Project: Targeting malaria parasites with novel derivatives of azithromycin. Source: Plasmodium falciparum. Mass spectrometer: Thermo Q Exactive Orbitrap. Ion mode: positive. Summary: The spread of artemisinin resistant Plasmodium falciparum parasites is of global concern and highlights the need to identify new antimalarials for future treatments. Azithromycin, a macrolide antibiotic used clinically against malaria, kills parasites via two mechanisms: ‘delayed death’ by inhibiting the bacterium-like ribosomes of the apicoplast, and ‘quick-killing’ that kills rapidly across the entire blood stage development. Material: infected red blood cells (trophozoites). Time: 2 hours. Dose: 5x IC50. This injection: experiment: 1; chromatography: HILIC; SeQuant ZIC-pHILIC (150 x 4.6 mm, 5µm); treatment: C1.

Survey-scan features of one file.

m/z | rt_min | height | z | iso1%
1063.750 | 8.00 | 5.6e4 | - | -
780.801 | 8.00 | 4.6e4 | - | -
231.185 | 8.00 | 3.2e4 | - | -
224.100 | 8.00 | 3.1e4 | - | -
622.357 | 8.01 | 4.3e4 | - | -
365.207 | 8.03 | 3.7e4 | - | -
717.331 | 8.03 | 3.4e4 | - | -
241.116 | 8.03 | 3.0e4 | - | -
236.180 | 8.03 | 2.9e4 | - | -
220.137 | 8.05 | 4.1e4 | - | -
256.300 | 8.05 | 3.7e4 | - | -
636.793 | 8.05 | 3.4e4 | - | -
377.145 | 8.05 | 3.2e4 | - | -
340.426 | 8.05 | 2.5e4 | - | -
114.091 | 8.06 | 5.2e4 | - | -
213.123 | 8.06 | 3.3e4 | - | -
150.112 | 8.06 | 3.3e4 | - | -
623.827 | 8.06 | 3.1e4 | - | -
592.800 | 8.08 | 4.0e4 | - | -
832.311 | 8.08 | 3.9e4 | - | -
787.602 | 8.08 | 3.7e4 | - | -
239.089 | 8.08 | 3.2e4 | - | -
316.186 | 8.08 | 3.2e4 | - | -
330.188 | 8.09 | 6.9e4 | - | -
235.080 | 8.09 | 5.7e4 | - | -
612.837 | 8.09 | 5.5e4 | - | -
302.565 | 8.09 | 3.9e4 | - | -
719.098 | 8.09 | 3.7e4 | - | -
475.290 | 8.09 | 2.7e4 | - | -
679.572 | 8.09 | 2.5e4 | - | -
281.189 | 8.11 | 1.0e5 | - | -
312.217 | 8.11 | 3.6e4 | - | -
575.246 | 8.13 | 7.2e4 | - | -
177.055 | 8.13 | 3.8e4 | - | -
453.428 | 8.13 | 2.9e4 | - | -
874.304 | 8.14 | 5.6e4 | - | -
172.133 | 8.14 | 4.2e4 | - | -
290.195 | 8.14 | 3.8e4 | - | -
294.206 | 8.14 | 3.3e4 | - | -
231.124 | 8.14 | 3.1e4 | - | -
167.053 | 8.14 | 2.6e4 | - | -
721.367 | 8.16 | 1.5e5 | 1 | 28
281.691 | 8.16 | 6.4e4 | - | -
497.337 | 8.16 | 5.7e4 | - | -
743.349 | 8.16 | 4.9e4 | - | -
344.200 | 8.16 | 4.8e4 | - | -
383.170 | 8.16 | 2.8e4 | - | -
616.353 | 8.16 | 2.7e4 | - | -
145.142 | 8.16 | 2.5e4 | - | -
659.366 | 8.17 | 9.0e4 | - | -
677.377 | 8.17 | 7.5e4 | 1 | 32
805.349 | 8.19 | 4.9e4 | - | -
1053.760 | 8.19 | 3.3e4 | - | -
1074.737 | 8.21 | 4.8e4 | - | -
559.856 | 8.22 | 5.8e4 | - | -
247.144 | 8.22 | 4.9e4 | - | -
484.744 | 8.22 | 3.0e4 | - | -
279.159 | 8.24 | 1.9e5 | - | -
765.365 | 8.24 | 4.1e4 | - | -
260.160 | 8.25 | 3.9e4 | - | -
675.339 | 8.25 | 3.3e4 | - | -
453.292 | 8.27 | 5.5e4 | - | -
223.096 | 8.28 | 1.7e5 | - | -
843.301 | 8.28 | 5.2e4 | - | -
464.836 | 8.28 | 4.2e4 | - | -
340.191 | 8.28 | 3.9e4 | - | -
227.138 | 8.28 | 3.4e4 | - | -
990.757 | 8.30 | 7.2e4 | - | -
212.122 | 8.30 | 6.2e4 | - | -
151.032 | 8.30 | 4.8e4 | - | -
847.474 | 8.30 | 4.4e4 | - | -
244.263 | 8.32 | 5.8e4 | - | -
433.248 | 8.32 | 4.4e4 | - | -
885.794 | 8.32 | 3.5e4 | - | -
849.473 | 8.32 | 2.8e4 | - | -
495.882 | 8.33 | 6.6e4 | - | -
185.042 | 8.33 | 4.9e4 | - | -
539.846 | 8.33 | 3.9e4 | - | -
163.133 | 8.33 | 3.9e4 | - | -
130.123 | 8.33 | 3.3e4 | - | -
435.854 | 8.33 | 2.7e4 | - | -
1231.711 | 8.35 | 3.3e4 | - | -
251.186 | 8.36 | 4.0e4 | - | -
173.081 | 8.36 | 3.8e4 | - | -
305.124 | 8.36 | 3.3e4 | - | -
927.285 | 8.38 | 4.9e4 | - | -
190.107 | 8.40 | 4.6e4 | - | -
958.287 | 8.40 | 3.4e4 | - | -
284.222 | 8.40 | 3.3e4 | - | -
789.820 | 8.41 | 1.5e5 | - | -
1178.729 | 8.41 | 6.6e4 | - | -
401.287 | 8.41 | 4.2e4 | - | -
1074.738 | 8.41 | 4.1e4 | - | -
1242.705 | 8.41 | 3.4e4 | - | -
1273.703 | 8.41 | 3.2e4 | - | -
272.295 | 8.41 | 3.1e4 | - | -
706.338 | 8.43 | 4.0e4 | - | -
749.799 | 8.43 | 3.0e4 | - | -
453.258 | 8.43 | 2.8e4 | - | -
161.096 | 8.44 | 6.5e4 | - | -
212.074 | 8.44 | 4.2e4 | - | -
165.055 | 8.44 | 3.6e4 | - | -
116.107 | 8.44 | 3.2e4 | - | -
294.207 | 8.44 | 2.9e4 | - | -
352.754 | 8.44 | 2.6e4 | - | -
392.286 | 8.44 | 2.5e4 | - | -
300.204 | 8.46 | 7.9e4 | 2 | 29
864.785 | 8.46 | 6.1e4 | - | -
387.187 | 8.46 | 4.9e4 | - | -
226.180 | 8.46 | 4.7e4 | - | -
134.027 | 8.46 | 4.5e4 | - | -
1262.709 | 8.46 | 4.3e4 | - | -
217.180 | 8.46 | 3.9e4 | - | -
250.188 | 8.46 | 3.8e4 | - | -
789.618 | 8.46 | 3.6e4 | - | -
95.060 | 8.46 | 3.5e4 | - | -
506.873 | 8.48 | 6.8e4 | - | -
287.117 | 8.48 | 5.6e4 | - | -
220.118 | 8.48 | 4.4e4 | - | -
916.294 | 8.48 | 4.1e4 | - | -
236.073 | 8.48 | 3.9e4 | - | -
163.075 | 8.48 | 3.2e4 | - | -
227.156 | 8.48 | 3.0e4 | - | -
247.111 | 8.49 | 1.8e5 | 1 | 9
844.774 | 8.51 | 4.5e4 | - | -
1147.728 | 8.51 | 4.1e4 | - | -
498.401 | 8.51 | 3.3e4 | - | -
592.800 | 8.52 | 5.0e4 | - | -
106.971 | 8.52 | 4.8e4 | - | -
782.775 | 8.52 | 3.4e4 | - | -
304.248 | 8.52 | 3.4e4 | - | -
968.775 | 8.54 | 1.7e5 | 1 | 23
842.801 | 8.54 | 1.7e5 | - | -
811.801 | 8.54 | 9.1e4 | - | -
717.330 | 8.54 | 4.8e4 | - | -
1116.736 | 8.54 | 4.5e4 | - | -
1022.259 | 8.54 | 4.1e4 | - | -
1010.767 | 8.56 | 1.2e5 | - | -
853.793 | 8.56 | 1.0e5 | - | -
1063.749 | 8.56 | 6.4e4 | - | -
1032.751 | 8.56 | 4.7e4 | - | -
298.151 | 8.56 | 3.3e4 | - | -
1209.731 | 8.56 | 3.2e4 | - | -
539.847 | 8.56 | 3.2e4 | - | -
892.119 | 8.56 | 2.9e4 | - | -
268.104 | 8.57 | 1.9e5 | - | -
277.730 | 8.57 | 3.5e4 | - | -
1000.275 | 8.57 | 3.4e4 | - | -
262.645 | 8.59 | 8.9e4 | 2 | 38
1114.757 | 8.59 | 6.4e4 | - | -
199.169 | 8.59 | 5.2e4 | - | -
664.348 | 8.59 | 4.2e4 | - | -
183.065 | 8.59 | 3.4e4 | - | -
215.175 | 8.59 | 3.2e4 | - | -
179.118 | 8.59 | 3.0e4 | - | -
1220.721 | 8.60 | 7.8e4 | - | -
1041.766 | 8.60 | 7.5e4 | - | -
177.127 | 8.60 | 6.6e4 | - | -
1053.260 | 8.60 | 2.9e4 | - | -
392.287 | 8.60 | 2.8e4 | - | -
200.097 | 8.62 | 3.2e4 | - | -
272.295 | 8.62 | 2.8e4 | - | -
801.815 | 8.64 | 4.3e4 | - | -
906.773 | 8.65 | 7.7e4 | - | -
706.339 | 8.65 | 4.9e4 | - | -
873.802 | 8.67 | 1.5e5 | 1 | 11
272.160 | 8.67 | 5.0e4 | - | -
239.114 | 8.67 | 4.7e4 | - | -
350.218 | 8.67 | 4.3e4 | - | -
969.274 | 8.67 | 3.7e4 | - | -
178.123 | 8.67 | 3.1e4 | - | -
644.337 | 8.67 | 2.8e4 | - | -
705.838 | 8.68 | 1.5e5 | - | -
621.856 | 8.68 | 1.4e5 | - | -
895.784 | 8.68 | 8.6e4 | - | -
327.008 | 8.68 | 4.6e4 | - | -
1011.769 | 8.68 | 4.1e4 | - | -
517.866 | 8.68 | 4.0e4 | - | -
759.321 | 8.70 | 6.7e4 | - | -
1189.722 | 8.70 | 6.4e4 | - | -
790.320 | 8.70 | 5.1e4 | - | -
1158.721 | 8.70 | 4.6e4 | - | -
927.782 | 8.70 | 3.8e4 | - | -
343.306 | 8.72 | 8.2e4 | - | -
304.155 | 8.72 | 5.2e4 | - | -
148.039 | 8.72 | 4.4e4 | - | -
340.314 | 8.72 | 3.4e4 | - | -
435.855 | 8.72 | 2.5e4 | - | -
528.855 | 8.73 | 3.7e4 | - | -
1011.268 | 8.75 | 4.2e4 | - | -
831.811 | 8.76 | 1.5e5 | - | -
1136.741 | 8.76 | 1.0e5 | - | -
1052.759 | 8.78 | 1.6e5 | - | -
128.070 | 8.78 | 4.7e4 | - | -
937.775 | 8.79 | 9.7e4 | - | -
300.204 | 8.79 | 5.9e4 | - | -
106.971 | 8.79 | 5.6e4 | - | -
717.831 | 8.79 | 4.5e4 | - | -
958.284 | 8.79 | 3.9e4 | - | -
250.161 | 8.79 | 3.6e4 | - | -
309.164 | 8.81 | 7.7e4 | - | -
843.301 | 8.81 | 5.6e4 | - | -
1060.084 | 8.81 | 4.1e4 | - | -
685.829 | 8.83 | 1.0e5 | - | -
506.874 | 8.83 | 7.5e4 | - | -
317.172 | 8.83 | 6.7e4 | - | -
239.127 | 8.83 | 5.1e4 | - | -
227.156 | 8.83 | 3.4e4 | - | -
302.565 | 8.83 | 3.3e4 | - | -
980.264 | 8.83 | 2.9e4 | - | -
663.848 | 8.84 | 1.5e5 | - | -
885.293 | 8.86 | 5.4e4 | - | -
151.096 | 8.86 | 4.3e4 | - | -
159.149 | 8.86 | 4.2e4 | - | -
664.347 | 8.86 | 3.0e4 | - | -
675.337 | 8.86 | 2.8e4 | - | -
590.856 | 8.87 | 1.0e5 | - | -
132.065 | 8.87 | 6.9e4 | - | -
1011.766 | 8.87 | 4.7e4 | - | -
927.285 | 8.87 | 4.2e4 | - | -
393.311 | 8.87 | 4.2e4 | - | -
1200.717 | 8.87 | 3.7e4 | - | -
268.191 | 8.89 | 9.0e4 | - | -
537.874 | 8.89 | 8.9e4 | - | -
495.883 | 8.89 | 5.7e4 | - | -
422.890 | 8.89 | 4.2e4 | - | -
251.164 | 8.89 | 4.0e4 | - | -
633.347 | 8.89 | 3.2e4 | - | -
614.809 | 8.91 | 5.6e4 | - | -
592.831 | 8.91 | 4.7e4 | - | -
226.180 | 8.91 | 4.3e4 | - | -
231.124 | 8.91 | 3.7e4 | - | -
698.544 | 8.91 | 3.6e4 | - | -
636.793 | 8.91 | 3.5e4 | - | -
227.218 | 8.91 | 3.5e4 | - | -
581.838 | 8.91 | 3.5e4 | - | -
453.464 | 8.91 | 3.0e4 | - | -
179.107 | 8.92 | 8.8e4 | - | -
464.836 | 8.92 | 7.2e4 | - | -
501.267 | 8.92 | 6.5e4 | - | -
393.864 | 8.92 | 6.1e4 | - | -
696.819 | 8.92 | 5.1e4 | - | -
499.828 | 8.92 | 3.6e4 | - | -
304.248 | 8.92 | 3.6e4 | - | -
363.244 | 8.92 | 3.4e4 | - | -
760.792 | 8.92 | 3.3e4 | - | -
145.142 | 8.92 | 2.9e4 | - | -
999.776 | 8.94 | 1.2e5 | - | -
340.225 | 8.94 | 5.9e4 | - | -
1074.737 | 8.94 | 5.6e4 | - | -
1095.251 | 8.94 | 3.4e4 | - | -
340.203 | 8.96 | 4.6e4 | - | -
212.132 | 8.96 | 3.5e4 | - | -
770.310 | 8.96 | 3.5e4 | - | -
517.866 | 8.96 | 3.5e4 | - | -
1042.264 | 8.96 | 3.0e4 | - | -
874.303 | 8.97 | 6.4e4 | 2 | 53
780.800 | 8.97 | 4.5e4 | - | -
854.294 | 8.97 | 4.1e4 | - | -
145.097 | 8.97 | 3.3e4 | - | -
118.086 | 8.99 | 1.3e5 | - | -
112.087 | 8.99 | 1.1e5 | - | -
212.117 | 8.99 | 6.3e4 | - | -
367.281 | 8.99 | 5.7e4 | - | -
142.111 | 8.99 | 4.9e4 | - | -
416.241 | 8.99 | 4.4e4 | - | -
150.112 | 9.00 | 1.7e5 | - | -
1125.747 | 9.00 | 5.7e4 | - | -
748.329 | 9.02 | 4.5e4 | - | -
940.780 | 9.02 | 3.6e4 | - | -
348.773 | 9.02 | 3.3e4 | - | -
758.820 | 9.03 | 1.8e5 | 1 | 21
413.859 | 9.03 | 1.2e5 | - | -
769.811 | 9.03 | 9.5e4 | - | -
601.847 | 9.03 | 7.7e4 | - | -
357.282 | 9.03 | 4.0e4 | - | -
217.068 | 9.03 | 3.7e4 | - | -
128.943 | 9.03 | 3.3e4 | - | -
415.238 | 9.05 | 1.6e5 | - | -
738.811 | 9.05 | 1.1e5 | - | -
413.791 | 9.05 | 6.0e4 | - | -
1147.731 | 9.05 | 4.7e4 | - | -
302.676 | 9.05 | 4.1e4 | - | -
218.110 | 9.05 | 3.9e4 | - | -
458.224 | 9.05 | 3.8e4 | - | -
212.033 | 9.07 | 5.1e4 | - | -
169.950 | 9.07 | 3.7e4 | - | -
241.154 | 9.08 | 4.6e4 | - | -
623.829 | 9.08 | 3.7e4 | - | -
212.062 | 9.08 | 2.9e4 | - | -
658.774 | 9.10 | 8.6e4 | - | -
462.850 | 9.10 | 5.5e4 | - | -
592.833 | 9.10 | 4.0e4 | - | -
1137.239 | 9.10 | 2.9e4 | - | -
832.312 | 9.11 | 4.8e4 | 2 | 84
172.133 | 9.11 | 3.7e4 | - | -
916.293 | 9.11 | 3.5e4 | - | -
1231.707 | 9.11 | 3.4e4 | - | -
239.089 | 9.13 | 3.7e4 | - | -
1095.745 | 9.13 | 3.5e4 | - | -
256.059 | 9.15 | 6.9e4 | - | -
495.882 | 9.15 | 6.2e4 | - | -
162.076 | 9.15 | 3.3e4 | - | -
365.207 | 9.15 | 3.2e4 | - | -
926.785 | 9.16 | 1.3e5 | - | -
1125.748 | 9.16 | 6.7e4 | - | -
1083.754 | 9.16 | 6.4e4 | - | -
1137.738 | 9.16 | 4.0e4 | - | -
996.768 | 9.16 | 3.7e4 | - | -
277.180 | 9.16 | 3.5e4 | - | -
197.090 | 9.16 | 3.4e4 | - | -
1053.259 | 9.16 | 3.2e4 | - | -
227.156 | 9.19 | 4.0e4 | - | -
780.801 | 9.19 | 4.0e4 | - | -
319.904 | 9.19 | 3.3e4 | - | -
231.134 | 9.19 | 3.2e4 | - | -
308.568 | 9.19 | 3.1e4 | - | -
920.112 | 9.19 | 2.6e4 | - | -
980.266 | 9.19 | 2.6e4 | - | -
506.873 | 9.21 | 5.5e4 | - | -
948.767 | 9.21 | 4.9e4 | - | -
654.829 | 9.23 | 1.4e5 | - | -
592.800 | 9.23 | 5.0e4 | - | -
128.944 | 9.23 | 3.8e4 | - | -
698.790 | 9.23 | 3.7e4 | - | -
957.785 | 9.24 | 1.1e5 | - | -
340.327 | 9.24 | 7.2e4 | - | -
227.213 | 9.24 | 6.1e4 | - | -
227.152 | 9.24 | 5.9e4 | - | -
423.815 | 9.24 | 5.2e4 | - | -
128.970 | 9.24 | 4.8e4 | - | -
173.081 | 9.24 | 4.3e4 | - | -
212.056 | 9.24 | 3.8e4 | - | -
183.101 | 9.24 | 3.4e4 | - | -
236.149 | 9.26 | 8.7e4 | - | -
727.338 | 9.26 | 5.6e4 | - | -
530.829 | 9.26 | 4.6e4 | - | -
1242.703 | 9.26 | 4.5e4 | - | -
738.622 | 9.26 | 4.3e4 | - | -
177.091 | 9.26 | 3.8e4 | - | -
178.123 | 9.26 | 3.8e4 | - | -
340.314 | 9.26 | 3.3e4 | - | -
1273.703 | 9.26 | 3.2e4 | - | -
118.123 | 9.27 | 3.1e4 | - | -
958.288 | 9.27 | 3.0e4 | - | -
1095.250 | 9.27 | 2.8e4 | - | -
156.077 | 9.27 | 2.7e4 | - | -
106.086 | 9.27 | 2.6e4 | - | -
196.105 | 9.27 | 2.6e4 | - | -
215.175 | 9.27 | 2.5e4 | - | -
843.302 | 9.29 | 6.5e4 | - | -
466.842 | 9.29 | 6.3e4 | - | -
114.091 | 9.29 | 5.7e4 | - | -
444.246 | 9.29 | 4.7e4 | - | -
330.060 | 9.29 | 4.7e4 | - | -
927.786 | 9.29 | 3.5e4 | - | -
373.233 | 9.31 | 1.9e5 | 1 | 15
464.836 | 9.31 | 6.1e4 | - | -
318.145 | 9.31 | 4.7e4 | - | -
636.792 | 9.31 | 3.7e4 | - | -
401.247 | 9.31 | 3.3e4 | - | -
1094.749 | 9.32 | 1.0e5 | - | -
1021.756 | 9.32 | 9.0e4 | - | -
340.190 | 9.32 | 5.7e4 | - | -
166.975 | 9.32 | 5.2e4 | - | -
398.884 | 9.32 | 4.5e4 | - | -
128.936 | 9.32 | 4.2e4 | - | -
131.162 | 9.34 | 7.6e4 | - | -
1178.731 | 9.34 | 6.2e4 | - | -
348.773 | 9.34 | 4.5e4 | - | -
675.338 | 9.34 | 3.8e4 | - | -
633.849 | 9.34 | 3.5e4 | - | -
747.829 | 9.35 | 1.4e5 | - | -
343.306 | 9.35 | 7.5e4 | - | -
1158.722 | 9.35 | 5.8e4 | - | -
231.185 | 9.35 | 4.6e4 | - | -
302.565 | 9.35 | 3.7e4 | - | -
539.847 | 9.35 | 3.7e4 | - | -
170.140 | 9.35 | 2.9e4 | - | -
727.821 | 9.37 | 8.8e4 | - | -
158.154 | 9.37 | 8.4e4 | - | -
596.257 | 9.37 | 5.9e4 | - | -
250.118 | 9.39 | 6.4e4 | - | -
1189.721 | 9.39 | 5.7e4 | - | -
1063.746 | 9.39 | 5.5e4 | - | -
674.837 | 9.40 | 1.6e5 | - | -
885.292 | 9.40 | 5.4e4 | - | -
874.303 | 9.40 | 5.0e4 | - | -
435.854 | 9.40 | 4.2e4 | - | -
915.793 | 9.42 | 1.1e5 | - | -
423.234 | 9.42 | 7.8e4 | - | -
172.116 | 9.42 | 4.8e4 | - | -
212.132 | 9.42 | 3.9e4 | - | -
1012.741 | 9.42 | 3.5e4 | - | -
227.217 | 9.42 | 3.5e4 | - | -
319.904 | 9.42 | 3.4e4 | - | -
695.850 | 9.42 | 3.1e4 | - | -
210.134 | 9.43 | 5.2e4 | - | -
1262.712 | 9.43 | 3.6e4 | - | -
822.793 | 9.45 | 9.5e4 | - | -
